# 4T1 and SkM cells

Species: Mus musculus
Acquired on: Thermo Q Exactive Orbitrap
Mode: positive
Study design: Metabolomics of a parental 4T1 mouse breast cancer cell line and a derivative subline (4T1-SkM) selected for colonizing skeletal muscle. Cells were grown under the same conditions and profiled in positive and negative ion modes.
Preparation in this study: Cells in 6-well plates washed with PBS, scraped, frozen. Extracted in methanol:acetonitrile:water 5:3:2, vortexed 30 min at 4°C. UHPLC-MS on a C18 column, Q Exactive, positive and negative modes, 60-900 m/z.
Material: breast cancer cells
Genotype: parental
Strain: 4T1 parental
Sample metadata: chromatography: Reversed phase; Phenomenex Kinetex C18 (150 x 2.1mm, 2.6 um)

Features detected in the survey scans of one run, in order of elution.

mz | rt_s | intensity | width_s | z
354.285 | 89 | 3.3e4 | 56 | -
176.013 | 89 | 3.0e4 | 44 | -
303.152 | 89 | 1.9e4 | 2 | -
198.091 | 89 | 1.6e4 | 17 | -
146.053 | 89 | 1.3e4 | 2 | -
126.536 | 90 | 7.2e4 | 39 | -
280.129 | 90 | 5.1e4 | 2 | -
112.076 | 90 | 2.4e4 | 41 | -
163.002 | 90 | 1.7e4 | 5 | -
109.065 | 90 | 1.5e4 | 7 | -
116.002 | 90 | 3.5e5 | 47 | -
180.159 | 90 | 1.1e5 | 54 | -
96.044 | 90 | 3.6e4 | 63 | -
201.018 | 90 | 2.9e4 | 39 | -
117.102 | 90 | 2.4e4 | 9 | -
225.185 | 90 | 1.7e4 | 12 | -
187.097 | 90 | 1.7e4 | 8 | -
146.961 | 90 | 1.6e4 | 4 | -
116.524 | 90 | 1.5e4 | 5 | -
168.123 | 90 | 1.3e4 | 2 | -
110.522 | 91 | 1.5e5 | 4 | -
113.071 | 91 | 1.2e5 | 74 | -
171.006 | 91 | 8.4e4 | 53 | -
164.136 | 91 | 7.4e4 | 63 | -
104.523 | 91 | 4.9e4 | 17 | -
158.081 | 91 | 4.5e4 | 62 | -
119.086 | 91 | 1.8e4 | 5 | -
113.096 | 91 | 1.5e4 | 7 | -
183.985 | 91 | 1.3e4 | 3 | -
115.075 | 91 | 7.5e4 | 69 | -
109.101 | 91 | 5.8e4 | 63 | -
93.070 | 91 | 2.2e4 | 39 | -
161.081 | 91 | 2.0e4 | 7 | -
269.283 | 91 | 1.8e4 | 15 | -
141.055 | 91 | 1.8e4 | 5 | -
125.038 | 91 | 1.6e4 | 5 | -
203.139 | 91 | 3.5e4 | 2 | -
392.287 | 91 | 2.0e4 | 15 | -
99.014 | 92 | 7.7e4 | 4 | -
97.040 | 92 | 3.3e4 | 49 | -
97.065 | 92 | 1.9e4 | 39 | -
140.071 | 92 | 1.8e4 | 6 | -
184.485 | 92 | 1.7e4 | 6 | -
103.039 | 92 | 1.7e4 | 7 | -
123.545 | 92 | 1.7e4 | 3 | -
111.092 | 92 | 1.3e4 | 2 | -
295.129 | 92 | 2.5e5 | 2 | 1
201.972 | 92 | 1.7e4 | 8 | -
184.112 | 92 | 1.3e4 | 2 | -
83.038 | 92 | 1.7e4 | 7 | -
89.035 | 93 | 1.4e4 | 4 | -
106.023 | 94 | 1.7e4 | 3 | -
153.125 | 94 | 1.1e5 | 2 | -
201.991 | 94 | 1.8e4 | 5 | -
190.144 | 94 | 1.7e4 | 2 | -
188.128 | 94 | 1.5e4 | 10 | -
197.001 | 94 | 1.4e4 | 2 | -
213.112 | 94 | 1.2e4 | 2 | -
112.519 | 94 | 3.8e4 | 13 | -
439.182 | 94 | 3.4e4 | 2 | -
129.054 | 94 | 2.8e4 | 3 | -
234.079 | 94 | 2.5e4 | 2 | -
183.945 | 94 | 1.6e4 | 4 | -
116.966 | 94 | 1.4e4 | 2 | -
199.029 | 94 | 1.4e4 | 2 | -
219.134 | 95 | 2.3e5 | 2 | -
110.522 | 95 | 1.2e5 | 4 | -
135.117 | 95 | 2.1e4 | 20 | -
297.242 | 95 | 1.9e4 | 22 | -
111.080 | 95 | 1.7e4 | 4 | -
81.014 | 95 | 1.5e4 | 7 | -
143.070 | 95 | 6.0e4 | 62 | -
233.149 | 95 | 4.7e4 | 2 | -
140.982 | 95 | 4.6e4 | 47 | -
124.112 | 95 | 1.6e4 | 8 | -
176.030 | 95 | 1.4e4 | 5 | -
326.217 | 96 | 1.5e5 | 2 | 1
141.978 | 96 | 5.0e4 | 41 | -
237.999 | 96 | 1.6e4 | 5 | -
168.123 | 96 | 1.6e4 | 5 | -
324.217 | 96 | 3.8e4 | 39 | -
211.039 | 96 | 2.9e4 | 34 | -
121.072 | 96 | 2.6e4 | 42 | -
171.993 | 97 | 2.4e5 | 50 | -
128.071 | 97 | 1.9e5 | 73 | -
128.951 | 97 | 1.9e5 | 50 | -
190.993 | 97 | 1.2e5 | 50 | -
169.977 | 97 | 7.8e4 | 51 | -
186.019 | 97 | 6.5e4 | 30 | -
172.152 | 97 | 4.6e4 | 63 | -
138.055 | 97 | 3.5e4 | 34 | -
204.086 | 97 | 3.1e4 | 7 | -
83.517 | 97 | 2.9e4 | 40 | -
236.938 | 97 | 2.6e4 | 35 | -
230.982 | 97 | 2.2e4 | 10 | -
630.070 | 97 | 2.1e4 | 12 | -
179.064 | 97 | 2.0e4 | 29 | -
89.035 | 97 | 2.0e4 | 4 | -
271.916 | 97 | 1.8e4 | 3 | -
169.998 | 97 | 1.6e4 | 7 | -
214.089 | 97 | 1.6e4 | 3 | -
186.956 | 97 | 2.5e5 | 56 | -
608.088 | 97 | 7.8e4 | 7 | -
359.103 | 97 | 7.1e4 | 2 | -
167.977 | 97 | 6.4e4 | 52 | -
138.986 | 97 | 6.0e4 | 44 | -
246.144 | 97 | 5.1e4 | 2 | -
584.088 | 97 | 3.6e4 | 7 | -
129.054 | 97 | 2.6e4 | 2 | -
197.117 | 97 | 2.1e4 | 47 | -
154.086 | 97 | 1.6e4 | 9 | -
253.216 | 97 | 1.5e4 | 8 | -
119.086 | 97 | 1.5e4 | 2 | -
255.195 | 97 | 1.5e4 | 2 | -
195.123 | 98 | 3.0e5 | 2 | -
279.159 | 98 | 2.1e5 | 68 | -
137.987 | 98 | 1.6e5 | 54 | -
176.972 | 98 | 1.6e5 | 54 | -
107.070 | 98 | 1.5e5 | 74 | -
217.104 | 98 | 1.0e5 | 2 | -
111.984 | 98 | 8.1e4 | 49 | -
240.180 | 98 | 4.5e4 | 2 | -
108.536 | 98 | 2.9e4 | 5 | -
242.100 | 98 | 8.1e4 | 2 | -
170.563 | 98 | 2.3e4 | 2 | -
235.169 | 98 | 2.0e4 | 12 | -
331.915 | 98 | 1.8e4 | 3 | -
146.961 | 98 | 1.6e4 | 6 | -
117.055 | 98 | 1.5e4 | 5 | -
293.170 | 98 | 3.3e4 | 2 | -
204.967 | 99 | 3.7e4 | 8 | -
141.979 | 99 | 3.2e4 | 3 | -
153.998 | 99 | 4.8e4 | 8 | -
405.009 | 99 | 4.2e4 | 8 | -
158.972 | 99 | 3.2e4 | 7 | -
130.977 | 99 | 2.3e4 | 6 | -
121.040 | 99 | 2.3e4 | 3 | -
129.054 | 99 | 2.1e4 | 2 | -
83.049 | 99 | 1.9e4 | 3 | -
139.050 | 99 | 2.4e4 | 9 | -
112.520 | 100 | 8.1e4 | 5 | -
118.967 | 100 | 3.6e4 | 8 | -
163.965 | 100 | 2.5e4 | 7 | -
201.972 | 100 | 2.1e4 | 2 | -
609.091 | 100 | 2.1e4 | 3 | -
125.082 | 100 | 2.0e4 | 5 | -
260.160 | 100 | 1.1e5 | 2 | -
227.983 | 100 | 9.4e4 | 51 | -
138.055 | 100 | 3.2e4 | 4 | -
116.962 | 100 | 2.1e4 | 7 | -
113.023 | 100 | 1.8e4 | 10 | -
141.055 | 100 | 1.8e4 | 5 | -
110.522 | 101 | 1.3e5 | 3 | -
172.977 | 101 | 1.0e5 | 57 | -
125.071 | 101 | 9.7e4 | 15 | -
194.118 | 101 | 8.1e4 | 2 | -
161.970 | 101 | 6.8e4 | 7 | -
157.086 | 101 | 4.1e4 | 3 | -
140.962 | 101 | 3.9e4 | 10 | -
127.967 | 101 | 2.3e4 | 9 | -
145.954 | 101 | 1.9e4 | 5 | -
114.066 | 101 | 1.4e5 | 76 | -
234.170 | 101 | 1.3e5 | 3 | -
171.959 | 101 | 2.3e4 | 6 | -
108.081 | 101 | 2.1e4 | 2 | -
223.108 | 101 | 3.3e5 | 1 | -
247.166 | 101 | 2.1e5 | 2 | -
237.123 | 101 | 1.9e5 | 1 | -
133.975 | 101 | 1.3e5 | 10 | -
120.081 | 101 | 1.1e5 | 4 | -
183.136 | 101 | 1.0e5 | 1 | -
116.972 | 101 | 5.4e4 | 8 | -
206.139 | 101 | 3.2e4 | 3 | -
197.152 | 102 | 3.5e5 | 1 | -
203.139 | 102 | 2.4e5 | 1 | -
200.972 | 102 | 1.9e5 | 58 | -
335.217 | 102 | 4.1e4 | 2 | -
214.003 | 102 | 3.2e4 | 22 | -
137.096 | 102 | 3.1e4 | 21 | -
190.979 | 102 | 3.0e4 | 10 | -
710.078 | 102 | 4.3e5 | 1 | -
827.923 | 102 | 4.3e5 | 1 | 3
266.160 | 102 | 4.0e5 | 1 | -
828.424 | 102 | 3.6e5 | 1 | -
617.823 | 102 | 3.6e5 | 1 | -
425.737 | 102 | 3.2e5 | 1 | -
709.791 | 102 | 3.2e5 | 1 | -
710.220 | 102 | 3.1e5 | 1 | -
100.510 | 102 | 2.6e5 | 13 | -
710.364 | 102 | 2.3e5 | 1 | -
409.477 | 102 | 2.3e5 | 1 | -
233.150 | 102 | 2.1e5 | 1 | -
827.756 | 102 | 2.0e5 | 1 | -
305.207 | 102 | 1.7e5 | 1 | -
160.097 | 102 | 1.3e5 | 2 | -
344.182 | 102 | 8.9e4 | 1 | -
227.162 | 102 | 6.8e4 | 1 | -
217.105 | 102 | 5.5e4 | 1 | -
166.098 | 102 | 5.1e4 | 2 | -
286.176 | 102 | 4.4e4 | 2 | -
